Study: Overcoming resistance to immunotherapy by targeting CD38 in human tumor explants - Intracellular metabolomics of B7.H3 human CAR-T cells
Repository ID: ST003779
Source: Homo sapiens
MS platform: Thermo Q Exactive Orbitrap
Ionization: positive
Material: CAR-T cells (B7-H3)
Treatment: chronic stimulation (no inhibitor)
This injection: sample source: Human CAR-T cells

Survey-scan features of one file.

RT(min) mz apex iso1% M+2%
7.13 391.088 1.0e6 - -
7.13 259.093 9.8e5 - -
7.13 222.098 8.8e5 - -
7.13 353.119 8.7e5 - -
7.13 113.035 8.1e5 - -
7.13 295.115 7.5e5 - -
7.13 272.088 7.3e5 - -
7.13 261.145 6.7e5 - -
7.13 121.040 6.6e5 - -
7.13 239.067 6.4e5 - -
7.13 273.108 6.2e5 - -
7.13 467.181 6.0e5 - -
7.13 298.104 5.9e5 - -
7.13 126.055 5.8e5 - -
7.13 243.098 5.6e5 - -
7.13 315.119 5.2e5 - -
7.13 155.045 5.1e5 - -
7.13 162.076 5.0e5 - -
7.13 297.070 4.9e5 - -
7.13 312.120 4.6e5 - -
7.13 298.054 4.5e5 - -
7.13 255.109 4.4e5 - -
7.13 224.077 4.3e5 - -
7.13 296.125 4.3e5 - -
7.13 206.066 4.3e5 - -
7.13 151.087 4.3e5 - -
7.13 354.104 4.2e5 - -
7.13 194.066 4.2e5 - -
7.13 274.080 4.2e5 - -
7.13 375.103 4.0e5 - -
7.13 328.114 3.8e5 - -
7.13 337.114 3.7e5 - -
7.13 271.104 3.7e5 - -
7.13 428.142 3.7e5 - -
7.13 197.056 3.6e5 - -
7.13 174.076 3.5e5 - -
7.13 341.098 3.4e5 - -
7.13 242.065 3.2e5 - -
7.13 359.109 3.1e5 - -
7.13 192.051 2.9e5 - -
7.13 272.076 2.8e5 - -
7.13 314.098 2.8e5 - -
7.13 355.125 2.8e5 - -
7.13 231.062 2.7e5 - -
7.13 309.119 2.6e5 - -
7.13 385.136 2.6e5 - -
7.15 238.083 2.0e6 - -
7.15 228.098 1.5e6 - -
7.15 322.104 1.0e6 17 -
7.15 195.077 9.6e5 - -
7.15 387.104 6.8e5 - -
7.15 179.043 6.4e5 - -
7.15 201.051 6.4e5 - -
7.15 357.141 6.3e5 - -
7.15 194.093 6.0e5 - -
7.15 296.149 5.2e5 - -
7.15 227.067 5.1e5 - -
7.15 327.130 4.9e5 - -
7.15 213.033 4.4e5 - -
7.15 248.077 4.3e5 - -
7.15 328.078 4.2e5 - -
7.15 258.061 3.7e5 - -
7.15 180.077 3.5e5 - -
7.15 404.131 3.5e5 - -
7.15 369.093 3.2e5 - -
7.15 331.114 3.1e5 - -
7.15 368.109 3.0e5 - -
7.15 357.093 2.9e5 - -
7.16 241.082 5.3e5 - -
7.16 158.058 5.2e5 - -
7.16 209.056 3.3e5 - -
7.16 290.135 3.2e5 - -
7.16 257.114 3.0e5 - -
7.16 332.079 2.7e5 - -
7.18 72.081 2.4e6 - -
7.18 123.097 1.8e6 - -
7.18 171.040 6.3e5 - -
7.18 282.084 6.1e5 - -
7.18 120.060 4.1e5 - -
7.18 181.061 3.7e5 - -
7.18 362.232 3.6e5 - -
7.18 76.088 3.5e5 - -
7.18 299.119 2.8e5 - -
7.18 340.134 2.8e5 - -
7.18 165.127 2.8e5 - -
7.18 241.130 2.7e5 - -
7.20 292.114 1.2e6 - -
7.20 325.065 1.1e6 - -
7.20 284.099 8.0e5 - -
7.20 205.082 6.3e5 - -
7.20 156.102 5.2e5 - -
7.20 297.120 3.6e5 - -
7.20 294.082 3.4e5 - -
7.20 233.066 3.4e5 - -
7.22 98.071 2.5e6 - -
7.22 285.120 1.9e6 11 -
7.22 260.113 1.1e6 - -
7.22 244.094 1.1e6 - -
7.22 233.114 1.0e6 - -
7.22 152.057 9.1e5 - -
